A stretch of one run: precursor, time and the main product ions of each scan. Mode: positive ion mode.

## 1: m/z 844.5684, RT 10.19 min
844.570 -> 100.00
123.039 -> 12.37
117.090 -> 11.16
197.074 -> 9.23
175.130 -> 8.37
209.075 -> 8.15
237.105 -> 7.53
137.055 -> 6.76
267.120 -> 6.09
195.097 -> 5.91
233.171 -> 5.66
251.124 -> 5.46
255.117 -> 5.43
443.219 -> 5.34
223.091 -> 5.29
115.075 -> 5.12
193.081 -> 4.94
329.154 -> 4.71
295.150 -> 4.67
186.123 -> 4.60
471.212 -> 4.31
283.111 -> 4.30
415.191 -> 4.28
455.217 -> 4.25
253.103 -> 4.20
425.200 -> 4.19
123.077 -> 4.13
397.182 -> 3.95
341.153 -> 3.88
269.132 -> 3.85
387.192 -> 3.84
427.218 -> 3.79
181.083 -> 3.78
563.367 -> 3.76
469.222 -> 3.63
239.088 -> 3.60

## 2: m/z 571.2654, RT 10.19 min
123.040 -> 100.00
255.116 -> 81.45
329.153 -> 77.78
209.075 -> 60.60
197.075 -> 57.32
181.081 -> 56.40
237.107 -> 54.44
123.079 -> 46.00
137.056 -> 40.72
311.142 -> 40.19
295.146 -> 39.58
251.121 -> 39.23
325.155 -> 33.06
179.065 -> 32.81
267.118 -> 32.23
221.111 -> 31.15
223.093 -> 30.62
193.082 -> 30.44
195.098 -> 28.91
313.157 -> 28.91
327.136 -> 28.91
183.061 -> 28.00
569.286 -> 26.64
253.099 -> 25.63
283.111 -> 25.63
251.085 -> 24.93
281.131 -> 24.68
211.091 -> 24.39
323.145 -> 23.74
269.134 -> 23.39
179.102 -> 23.02
571.268 -> 22.67
295.111 -> 21.67
265.099 -> 21.61
265.138 -> 19.70
153.051 -> 19.47

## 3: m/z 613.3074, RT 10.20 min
329.153 -> 100.00
137.056 -> 89.94
123.040 -> 87.65
237.106 -> 68.02
181.081 -> 67.92
311.142 -> 55.81
209.074 -> 44.26
123.079 -> 42.02
325.156 -> 40.04
195.096 -> 37.11
253.103 -> 36.82
255.116 -> 35.25
323.141 -> 34.35
235.129 -> 33.62
295.149 -> 31.93
183.060 -> 31.81
611.306 -> 31.64
341.152 -> 30.69
197.074 -> 30.40
309.124 -> 29.44
369.186 -> 29.44
251.121 -> 28.66
179.067 -> 27.64
221.114 -> 26.90
223.092 -> 26.34
293.134 -> 24.94
267.118 -> 24.49
193.082 -> 23.99
109.100 -> 23.82
121.100 -> 23.14
283.114 -> 22.86
313.155 -> 22.86
351.174 -> 21.90
211.092 -> 20.95
207.097 -> 20.84
179.103 -> 19.87

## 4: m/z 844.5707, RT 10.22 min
844.568 -> 100.00
123.041 -> 12.38
195.098 -> 8.51
197.076 -> 6.99
237.106 -> 6.85
209.076 -> 6.67
137.056 -> 6.37
117.089 -> 5.99
175.131 -> 5.91
267.115 -> 5.83
427.221 -> 5.39
223.090 -> 5.01
255.116 -> 5.00
123.079 -> 4.91
253.104 -> 4.87
181.080 -> 4.83
443.216 -> 4.22
233.173 -> 4.17
235.126 -> 4.10
251.121 -> 4.03
211.094 -> 4.00
367.171 -> 3.92
157.122 -> 3.71
283.110 -> 3.66
131.069 -> 3.56
425.210 -> 3.56
455.221 -> 3.46
341.155 -> 3.38
389.246 -> 3.36
139.073 -> 3.29
325.154 -> 3.27
329.158 -> 3.24
441.201 -> 3.22
397.179 -> 3.04
239.118 -> 3.01
281.135 -> 3.00

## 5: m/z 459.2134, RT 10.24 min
123.040 -> 100.00
255.117 -> 64.21
123.079 -> 51.03
197.074 -> 50.34
181.080 -> 43.38
269.131 -> 37.92
137.056 -> 32.79
209.076 -> 32.20
97.064 -> 27.88
193.082 -> 27.83
253.137 -> 27.83
139.073 -> 26.22
325.156 -> 25.59
137.095 -> 23.97
183.061 -> 21.28
329.152 -> 21.28
195.098 -> 20.37
107.084 -> 20.12
457.334 -> 19.60
95.085 -> 19.21
267.115 -> 18.96
253.101 -> 18.76
179.066 -> 18.25
295.147 -> 18.13
125.058 -> 17.74
165.051 -> 17.03
457.239 -> 17.03
139.112 -> 14.90
123.116 -> 14.84
211.092 -> 14.78
239.087 -> 14.33
99.042 -> 14.27
163.110 -> 13.94
109.063 -> 13.82
138.060 -> 13.31
401.298 -> 13.17

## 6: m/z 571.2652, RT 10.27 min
123.040 -> 100.00
181.081 -> 77.88
209.076 -> 71.24
329.152 -> 69.68
197.076 -> 65.33
195.097 -> 59.23
137.056 -> 54.93
255.116 -> 49.41
267.117 -> 48.56
123.079 -> 43.19
237.107 -> 40.09
311.140 -> 39.45
295.146 -> 36.52
253.103 -> 35.55
223.090 -> 32.01
569.284 -> 29.74
297.126 -> 29.22
265.104 -> 28.71
193.082 -> 28.44
179.104 -> 26.00
313.157 -> 24.76
235.126 -> 24.02
211.091 -> 23.91
283.110 -> 23.40
295.108 -> 23.12
177.087 -> 22.56
253.136 -> 22.33
139.072 -> 22.28
325.157 -> 21.83
207.097 -> 21.03
568.559 -> 20.63
323.140 -> 20.41
251.119 -> 19.84
271.111 -> 19.73
179.066 -> 19.34
341.152 -> 19.27

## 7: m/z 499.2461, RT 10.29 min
123.039 -> 100.00
255.118 -> 76.37
181.082 -> 62.30
237.108 -> 57.42
137.055 -> 50.39
195.098 -> 44.34
123.079 -> 42.16
235.127 -> 38.31
97.064 -> 37.50
179.066 -> 35.23
197.075 -> 34.23
179.103 -> 34.18
223.092 -> 32.71
267.116 -> 32.62
251.123 -> 30.98
209.076 -> 30.54
295.147 -> 29.96
253.101 -> 28.98
109.100 -> 26.46
499.240 -> 25.39
497.265 -> 24.84
211.092 -> 23.54
193.081 -> 23.27
183.060 -> 22.88
221.114 -> 22.07
497.226 -> 21.63
121.062 -> 21.08
239.086 -> 21.08
177.086 -> 20.65
253.139 -> 20.10
139.072 -> 19.79
124.085 -> 18.70
191.105 -> 18.15
121.099 -> 17.82
137.096 -> 17.82
238.108 -> 17.82

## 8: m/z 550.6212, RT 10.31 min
550.621 -> 100.00
123.040 -> 6.98
137.055 -> 5.79
195.097 -> 4.63
97.064 -> 4.32
197.076 -> 4.22
123.078 -> 4.01
251.123 -> 3.52
209.075 -> 3.34
295.146 -> 3.23
137.096 -> 3.10
309.126 -> 3.09
237.105 -> 3.05
123.115 -> 2.97
193.080 -> 2.89
298.345 -> 2.88
205.082 -> 2.64
255.117 -> 2.55
267.120 -> 2.51
221.114 -> 2.49
137.132 -> 2.44
181.083 -> 2.43
307.148 -> 2.39
177.087 -> 2.37
149.130 -> 2.32
295.109 -> 2.30
99.043 -> 2.24
151.147 -> 2.17
109.102 -> 2.10
139.072 -> 2.05
269.132 -> 1.94
329.153 -> 1.90
279.118 -> 1.86
235.128 -> 1.83
547.363 -> 1.78
293.133 -> 1.77

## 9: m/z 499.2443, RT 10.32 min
123.040 -> 100.00
181.081 -> 65.33
237.107 -> 62.60
255.118 -> 57.37
123.079 -> 51.61
195.096 -> 48.63
497.257 -> 41.85
137.056 -> 40.01
209.075 -> 35.28
499.246 -> 34.50
223.092 -> 33.91
183.059 -> 32.76
197.078 -> 32.01
267.118 -> 32.01
235.128 -> 31.91
179.102 -> 30.91
253.103 -> 30.18
179.066 -> 26.61
177.086 -> 25.81
293.132 -> 25.81
193.080 -> 24.93
251.123 -> 23.50
369.182 -> 23.13
311.142 -> 21.97
207.096 -> 21.13
295.150 -> 20.61
253.137 -> 20.51
121.061 -> 20.35
221.115 -> 20.24
137.095 -> 19.82
124.083 -> 19.14
121.100 -> 18.66
209.113 -> 18.35
309.165 -> 18.19
135.076 -> 18.14
265.100 -> 17.66

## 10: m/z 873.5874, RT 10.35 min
873.589 -> 100.00
117.090 -> 12.44
123.040 -> 11.27
175.130 -> 10.75
181.081 -> 8.99
197.075 -> 8.47
237.105 -> 6.98
223.091 -> 6.61
255.119 -> 5.55
233.171 -> 5.53
459.215 -> 5.35
193.082 -> 5.27
137.057 -> 5.26
369.181 -> 5.18
455.218 -> 5.11
209.076 -> 5.04
99.079 -> 4.64
195.097 -> 4.59
253.100 -> 4.59
211.091 -> 4.56
295.147 -> 4.40
169.083 -> 4.24
497.230 -> 4.24
441.203 -> 4.14
471.210 -> 4.13
267.116 -> 4.05
329.155 -> 3.99
473.231 -> 3.96
443.217 -> 3.77
399.196 -> 3.76
871.459 -> 3.67
385.181 -> 3.61
115.074 -> 3.60
179.104 -> 3.45
497.263 -> 3.41
183.061 -> 3.37

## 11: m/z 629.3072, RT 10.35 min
123.041 -> 100.00
181.081 -> 87.45
627.525 -> 87.45
329.154 -> 85.30
137.056 -> 76.95
209.077 -> 69.38
197.076 -> 66.94
195.097 -> 66.02
255.119 -> 62.45
237.107 -> 54.98
341.152 -> 48.80
223.091 -> 46.17
325.159 -> 42.38
123.079 -> 38.99
193.081 -> 37.62
295.149 -> 33.45
627.322 -> 32.79
139.073 -> 32.40
311.142 -> 32.28
253.100 -> 32.01
313.157 -> 31.62
323.143 -> 31.08
179.103 -> 30.18
369.182 -> 29.47
211.093 -> 29.20
629.305 -> 29.20
97.063 -> 28.42
267.119 -> 28.08
179.066 -> 27.44
327.136 -> 27.44
124.086 -> 27.29
385.177 -> 27.25
309.163 -> 26.39
307.148 -> 25.46
221.112 -> 24.95
309.126 -> 24.76

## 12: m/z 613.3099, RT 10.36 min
123.040 -> 100.00
329.153 -> 95.95
137.056 -> 82.81
181.081 -> 76.22
255.116 -> 69.29
197.075 -> 68.41
237.106 -> 68.16
311.142 -> 59.18
195.097 -> 56.54
295.151 -> 54.79
209.077 -> 54.30
223.090 -> 54.00
341.151 -> 51.90
313.159 -> 46.95
123.079 -> 46.80
323.141 -> 42.53
369.186 -> 40.43
611.300 -> 38.84
193.082 -> 37.52
253.101 -> 37.33
297.124 -> 36.82
267.120 -> 35.94
177.086 -> 34.86
339.135 -> 34.57
179.065 -> 34.28
179.101 -> 33.62
295.110 -> 33.18
325.158 -> 32.62
293.171 -> 31.74
265.102 -> 27.61
353.159 -> 27.54
327.135 -> 27.47
309.132 -> 26.44
351.170 -> 25.66
271.111 -> 24.78
235.128 -> 24.49

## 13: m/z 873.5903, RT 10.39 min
873.591 -> 100.00
117.089 -> 11.51
123.041 -> 10.15
175.130 -> 7.51
209.076 -> 4.98
455.219 -> 4.88
255.116 -> 4.55
137.055 -> 4.47
195.097 -> 4.47
197.077 -> 4.46
115.074 -> 4.41
443.218 -> 4.29
237.106 -> 4.17
211.091 -> 4.09
181.081 -> 3.99
123.080 -> 3.91
99.081 -> 3.89
186.121 -> 3.74
255.155 -> 3.68
251.123 -> 3.45
505.328 -> 3.10
295.148 -> 3.02
329.150 -> 2.97
415.188 -> 2.96
157.121 -> 2.93
311.144 -> 2.90
233.171 -> 2.89
499.249 -> 2.72
441.200 -> 2.64
439.218 -> 2.60
179.102 -> 2.59
239.085 -> 2.56
267.116 -> 2.49
563.370 -> 2.40
223.092 -> 2.40
367.168 -> 2.35

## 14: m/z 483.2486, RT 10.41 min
123.041 -> 100.00
237.106 -> 73.93
181.080 -> 59.62
123.079 -> 57.71
124.085 -> 50.20
195.097 -> 42.14
109.100 -> 41.65
226.214 -> 40.09
483.251 -> 38.89
163.071 -> 38.82
209.076 -> 38.60
295.150 -> 36.82
179.102 -> 36.55
121.100 -> 36.25
179.068 -> 34.99
267.116 -> 34.20
481.260 -> 27.76
137.095 -> 27.69
193.081 -> 27.42
97.063 -> 26.83
177.087 -> 26.78
137.056 -> 26.56
223.092 -> 26.27
235.129 -> 25.71
253.101 -> 24.50
325.160 -> 24.29
121.061 -> 23.08
282.277 -> 22.67
323.143 -> 21.67
165.048 -> 21.46
251.122 -> 21.39
277.139 -> 21.11
293.131 -> 20.96
207.096 -> 20.90
151.073 -> 19.97
351.174 -> 19.97

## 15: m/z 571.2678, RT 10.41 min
123.040 -> 100.00
181.081 -> 82.47
237.108 -> 63.09
329.154 -> 57.08
197.075 -> 54.00
123.079 -> 45.04
209.076 -> 43.65
137.055 -> 42.92
195.097 -> 42.21
223.092 -> 38.28
309.128 -> 37.08
211.091 -> 35.89
235.128 -> 35.64
295.149 -> 33.54
267.117 -> 33.42
139.073 -> 32.93
179.064 -> 31.18
179.105 -> 30.76
253.103 -> 30.71
251.120 -> 30.59
311.145 -> 28.17
163.071 -> 27.76
193.082 -> 27.15
121.061 -> 26.37
255.119 -> 26.32
325.161 -> 26.07
313.158 -> 25.17
177.085 -> 24.33
307.148 -> 24.15
221.110 -> 23.66
569.282 -> 23.06
165.050 -> 22.94
281.132 -> 22.69
239.124 -> 21.68
283.111 -> 20.47
295.110 -> 20.41

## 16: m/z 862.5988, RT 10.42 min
117.090 -> 100.00
175.130 -> 64.65
233.172 -> 50.73
123.040 -> 38.70
181.082 -> 38.13
197.075 -> 34.20
447.289 -> 31.27
195.099 -> 31.13
255.117 -> 30.59
389.246 -> 29.91
295.148 -> 28.78
137.057 -> 27.78
858.878 -> 26.66
329.155 -> 25.56
193.081 -> 25.34
131.069 -> 25.12
211.093 -> 24.98
473.227 -> 24.91
99.080 -> 24.60
443.218 -> 24.60
133.084 -> 24.55
251.123 -> 24.39
563.366 -> 24.07
679.453 -> 22.80
157.119 -> 22.64
737.492 -> 22.58
115.074 -> 22.27
209.075 -> 22.11
237.107 -> 21.69
415.186 -> 21.42
859.211 -> 21.36
186.121 -> 21.31
387.197 -> 21.26
621.414 -> 20.52
123.078 -> 20.31
385.180 -> 20.25

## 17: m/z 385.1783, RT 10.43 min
255.117 -> 100.00
123.041 -> 74.17
123.079 -> 66.11
183.061 -> 40.89
237.106 -> 35.40
137.056 -> 33.42
97.064 -> 31.25
181.082 -> 27.56
121.101 -> 21.52
197.077 -> 21.46
139.073 -> 20.92
179.101 -> 19.51
109.100 -> 19.14
223.091 -> 17.96
193.081 -> 17.79
295.148 -> 17.37
195.096 -> 16.25
177.087 -> 15.30
137.094 -> 15.05
119.083 -> 15.00
99.043 -> 14.59
125.019 -> 14.05
135.076 -> 13.99
121.062 -> 13.64
111.044 -> 13.57
149.132 -> 12.87
179.065 -> 12.68
164.078 -> 12.62
124.084 -> 12.27
163.072 -> 11.98
209.075 -> 11.91
135.115 -> 11.80
81.069 -> 11.74
95.085 -> 11.62
253.101 -> 11.15
169.083 -> 10.91

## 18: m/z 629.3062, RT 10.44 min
329.154 -> 100.00
123.040 -> 75.34
197.077 -> 75.34
181.083 -> 64.79
627.519 -> 52.54
137.056 -> 50.20
255.118 -> 46.02
313.159 -> 45.68
209.075 -> 43.21
237.107 -> 41.80
311.145 -> 38.06
195.097 -> 36.96
123.080 -> 33.45
341.153 -> 32.67
323.142 -> 32.01
629.311 -> 31.96
193.082 -> 30.37
267.118 -> 30.03
211.092 -> 28.83
183.061 -> 28.39
153.050 -> 26.46
139.074 -> 25.63
325.159 -> 25.49
269.133 -> 25.27
253.102 -> 24.38
179.103 -> 23.06
177.085 -> 23.01
309.128 -> 22.29
295.145 -> 22.24
239.122 -> 22.18
124.084 -> 20.92
367.173 -> 20.09
385.182 -> 20.04
97.062 -> 18.62
179.063 -> 18.62
253.139 -> 18.18

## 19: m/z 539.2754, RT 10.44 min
282.276 -> 100.00
123.040 -> 63.09
237.108 -> 55.52
181.082 -> 49.51
123.080 -> 42.04
293.131 -> 38.16
195.097 -> 37.82
295.147 -> 37.23
209.076 -> 34.99
193.080 -> 32.67
109.101 -> 32.08
137.057 -> 31.86
179.103 -> 31.86
223.090 -> 31.30
179.066 -> 31.15
251.124 -> 30.64
537.265 -> 29.93
299.304 -> 29.39
295.113 -> 27.47
221.110 -> 26.59
293.170 -> 25.88
539.278 -> 25.83
267.118 -> 24.73
283.112 -> 24.62
255.116 -> 24.34
277.139 -> 23.79
283.276 -> 22.80
95.084 -> 22.42
197.074 -> 22.03
279.116 -> 21.61
139.075 -> 21.50
281.133 -> 21.50
297.128 -> 21.50
121.100 -> 19.41
177.086 -> 18.86
239.083 -> 18.09

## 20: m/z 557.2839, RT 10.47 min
123.040 -> 100.00
181.082 -> 83.30
195.096 -> 64.45
123.079 -> 63.18
197.075 -> 57.13
237.106 -> 51.71
311.144 -> 45.19
255.117 -> 43.31
209.073 -> 38.62
557.287 -> 36.57
179.067 -> 34.69
295.112 -> 34.40
137.056 -> 34.16
295.148 -> 33.91
253.102 -> 32.76
193.080 -> 32.35
555.270 -> 30.00
235.128 -> 28.00
329.152 -> 27.83
139.073 -> 27.78
121.100 -> 27.59
211.093 -> 27.17
267.118 -> 26.51
124.084 -> 26.27
223.090 -> 25.54
163.073 -> 25.49
293.134 -> 25.24
313.158 -> 24.94
309.165 -> 23.38
121.061 -> 22.89
107.084 -> 22.60
183.061 -> 22.53
239.123 -> 22.35
291.154 -> 20.30
253.140 -> 19.93
97.063 -> 19.89

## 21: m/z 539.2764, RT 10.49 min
282.276 -> 100.00
123.041 -> 63.13
237.107 -> 54.93
295.148 -> 50.88
181.083 -> 39.94
123.079 -> 34.13
195.096 -> 34.03
295.113 -> 33.42
179.102 -> 29.74
193.082 -> 29.64
223.090 -> 29.64
251.123 -> 27.49
177.086 -> 25.81
537.260 -> 25.76
279.119 -> 24.79
235.129 -> 24.34
539.281 -> 24.28
137.057 -> 24.04
139.073 -> 23.93
209.076 -> 23.88
299.302 -> 23.78
197.076 -> 21.79
281.128 -> 20.86
137.096 -> 19.69
267.116 -> 19.38
221.114 -> 19.29
277.137 -> 18.98
283.282 -> 18.93
297.125 -> 18.57
281.291 -> 18.12
163.070 -> 16.99
124.084 -> 15.97
293.136 -> 15.92
115.073 -> 15.76
311.144 -> 15.36
277.098 -> 15.31

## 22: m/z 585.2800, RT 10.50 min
123.041 -> 100.00
329.152 -> 62.30
181.080 -> 56.93
123.079 -> 54.25
197.074 -> 48.58
255.115 -> 43.36
193.082 -> 43.19
209.078 -> 40.58
267.118 -> 38.89
137.056 -> 38.82
237.106 -> 38.16
179.066 -> 37.50
311.143 -> 33.50
195.098 -> 32.96
313.158 -> 31.01
341.152 -> 29.08
325.161 -> 28.30
223.089 -> 24.05
97.063 -> 22.11
109.100 -> 22.11
163.074 -> 22.11
295.150 -> 22.11
207.096 -> 21.92
251.123 -> 21.14
297.129 -> 21.14
307.147 -> 21.08
323.144 -> 20.78
183.060 -> 20.65
339.137 -> 20.59
121.100 -> 20.53
293.135 -> 20.53
585.283 -> 20.23
253.138 -> 19.08
309.130 -> 19.08
138.064 -> 18.90
153.051 -> 18.84

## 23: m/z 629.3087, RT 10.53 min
329.154 -> 100.00
123.040 -> 59.91
181.081 -> 57.08
137.056 -> 52.20
255.118 -> 48.14
627.523 -> 40.33
123.079 -> 36.04
341.152 -> 35.18
197.075 -> 32.57
313.159 -> 31.57
195.098 -> 30.93
237.107 -> 30.52
209.078 -> 30.10
323.145 -> 30.05
193.082 -> 30.00
311.143 -> 28.32
267.118 -> 28.05
325.157 -> 27.10
211.091 -> 26.81
251.122 -> 26.17
177.087 -> 25.17
253.139 -> 23.94
327.138 -> 23.67
309.127 -> 23.21
183.061 -> 23.16
269.133 -> 22.52
179.104 -> 21.97
121.099 -> 21.70
179.066 -> 20.32
223.093 -> 20.29
627.319 -> 20.19
253.102 -> 19.87
113.059 -> 19.69
239.085 -> 19.24
138.061 -> 19.09
369.183 -> 18.59

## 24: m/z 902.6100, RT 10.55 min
902.611 -> 100.00
117.090 -> 9.94
175.130 -> 7.51
233.173 -> 5.35
157.120 -> 5.34
900.597 -> 5.34
123.039 -> 5.32
115.075 -> 5.08
99.079 -> 5.04
186.122 -> 4.93
251.122 -> 3.94
87.043 -> 3.88
211.090 -> 3.74
209.076 -> 3.53
137.056 -> 3.06
447.284 -> 3.02
900.839 -> 2.96
901.091 -> 2.94
223.092 -> 2.94
255.118 -> 2.92
389.247 -> 2.90
900.341 -> 2.90
237.107 -> 2.84
267.116 -> 2.84
195.096 -> 2.79
737.496 -> 2.59
621.411 -> 2.58
899.606 -> 2.53
563.365 -> 2.51
181.083 -> 2.50
97.066 -> 2.48
899.426 -> 2.48
139.073 -> 2.42
505.328 -> 2.41
311.140 -> 2.36
453.204 -> 2.35

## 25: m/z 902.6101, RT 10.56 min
902.611 -> 100.00
117.090 -> 8.04
175.130 -> 7.15
123.040 -> 6.19
233.172 -> 4.67
181.083 -> 4.64
209.076 -> 3.78
197.077 -> 3.64
99.080 -> 3.63
255.118 -> 3.53
195.099 -> 3.21
186.123 -> 3.14
115.074 -> 3.04
329.153 -> 2.99
123.079 -> 2.95
157.120 -> 2.94
447.291 -> 2.89
215.141 -> 2.85
900.348 -> 2.82
137.056 -> 2.74
900.609 -> 2.72
237.107 -> 2.69
900.280 -> 2.66
621.414 -> 2.42
899.942 -> 2.42
131.068 -> 2.30
108.086 -> 2.29
389.253 -> 2.28
253.103 -> 2.25
900.837 -> 2.25
81.030 -> 2.24
563.370 -> 2.23
899.603 -> 2.15
87.043 -> 2.14
271.111 -> 2.12
311.140 -> 2.03

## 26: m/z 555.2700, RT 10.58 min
552.631 -> 100.00
123.041 -> 98.14
181.081 -> 74.17
237.108 -> 68.65
197.076 -> 47.80
255.119 -> 47.41
123.080 -> 47.02
195.096 -> 43.09
295.151 -> 39.94
555.273 -> 39.09
193.083 -> 37.67
251.121 -> 37.28
253.100 -> 36.72
235.130 -> 36.45
209.078 -> 34.77
124.085 -> 34.72
329.152 -> 33.03
137.057 -> 32.06
179.066 -> 32.06
311.144 -> 32.06
97.064 -> 30.00
309.127 -> 29.69
553.254 -> 28.83
309.164 -> 27.93
553.286 -> 27.81
179.102 -> 27.69
293.130 -> 27.17
121.061 -> 25.49
293.168 -> 25.29
313.159 -> 25.10
151.147 -> 24.90
295.109 -> 24.84
223.091 -> 24.71
267.117 -> 24.71
279.118 -> 23.74
163.070 -> 23.03

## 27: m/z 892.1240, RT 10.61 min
117.089 -> 100.00
175.131 -> 92.29
233.172 -> 48.58
115.073 -> 46.34
389.250 -> 43.16
195.099 -> 41.55
197.076 -> 35.99
123.041 -> 35.91
889.586 -> 34.16
447.287 -> 33.94
99.080 -> 31.52
888.582 -> 30.30
853.570 -> 28.59
890.581 -> 27.66
267.116 -> 26.93
679.451 -> 26.32
181.080 -> 26.17
737.489 -> 26.00
505.325 -> 24.02
209.078 -> 23.49
889.336 -> 23.44
621.409 -> 22.46
157.121 -> 21.18
137.057 -> 21.02
157.102 -> 21.02
563.363 -> 20.91
173.115 -> 20.48
255.115 -> 20.10
87.043 -> 18.98
97.064 -> 18.98
471.218 -> 18.33
369.189 -> 18.13
81.031 -> 17.96
237.108 -> 17.48
123.079 -> 16.94
371.231 -> 16.94

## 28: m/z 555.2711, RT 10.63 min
123.040 -> 100.00
552.628 -> 77.54
181.081 -> 75.63
123.079 -> 60.21
195.098 -> 58.79
209.077 -> 53.52
251.124 -> 53.52
124.085 -> 50.20
237.106 -> 49.19
267.118 -> 47.73
193.081 -> 46.00
137.056 -> 44.46
311.144 -> 38.62
253.102 -> 36.89
197.075 -> 36.04
97.063 -> 35.69
313.158 -> 34.38
295.149 -> 34.18
177.088 -> 33.54
235.129 -> 33.13
179.066 -> 32.71
255.116 -> 32.50
179.103 -> 31.32
223.091 -> 30.20
293.132 -> 29.52
279.118 -> 28.32
553.270 -> 28.25
221.113 -> 27.76
555.270 -> 27.08
137.094 -> 26.93
309.128 -> 26.78
283.113 -> 25.20
121.100 -> 24.15
281.133 -> 23.80
115.074 -> 23.38
183.061 -> 23.11

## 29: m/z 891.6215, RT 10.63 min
117.090 -> 100.00
175.131 -> 74.07
887.906 -> 63.92
888.577 -> 59.13
888.244 -> 57.86
115.074 -> 44.34
447.286 -> 43.53
889.578 -> 41.75
233.172 -> 39.21
389.249 -> 34.94
186.122 -> 34.30
209.078 -> 32.79
157.120 -> 32.32
679.445 -> 31.98
99.079 -> 31.42
195.100 -> 31.01
621.416 -> 29.39
197.075 -> 28.05
237.108 -> 27.78
123.041 -> 27.49
563.371 -> 26.95
181.082 -> 26.49
123.079 -> 26.32
371.233 -> 23.84
889.836 -> 23.03
505.329 -> 22.80
889.441 -> 21.94
176.133 -> 21.70
459.217 -> 21.66
473.230 -> 21.66
888.914 -> 21.47
157.100 -> 21.36
137.054 -> 21.25
889.078 -> 20.96
888.097 -> 20.67
795.536 -> 20.43

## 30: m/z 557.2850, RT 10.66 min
123.041 -> 100.00
181.083 -> 83.98
223.093 -> 65.28
237.108 -> 60.64
123.079 -> 60.01
197.076 -> 49.51
255.118 -> 49.02
137.056 -> 46.95
124.085 -> 45.83
209.077 -> 44.36
557.286 -> 41.80
295.148 -> 40.82
295.112 -> 39.77
555.267 -> 36.72
313.160 -> 35.60
195.098 -> 34.84
179.102 -> 34.57
309.166 -> 34.50
253.102 -> 34.42
97.065 -> 32.35
235.128 -> 32.20
311.144 -> 31.01
183.063 -> 29.13
251.123 -> 29.00
109.100 -> 27.81
221.113 -> 27.27
193.082 -> 26.90
283.112 -> 25.93
281.134 -> 24.89
137.095 -> 24.83
139.074 -> 24.41
165.089 -> 24.19
267.117 -> 23.99
113.059 -> 23.78
329.157 -> 22.25
277.139 -> 22.05

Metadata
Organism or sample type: Homo sapiens
Mass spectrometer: maXis
Preparation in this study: Dry fecal swabs extracted with 90% ethanol, resuspended in 50% methanol; internal standards sulfonamides; C18 reverse-phase UHPLC, Bruker maXis Impact HD, positive ESI.
Sample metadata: method: C18 RP-UHPLC, positive ESI, Bruker maXis Impact HD; material: feces (swab extract); extract: 90% ethanol, resuspended in 50% methanol
Dataset: feeding study
Keywords: human, fecal, swab wash test
MassIVE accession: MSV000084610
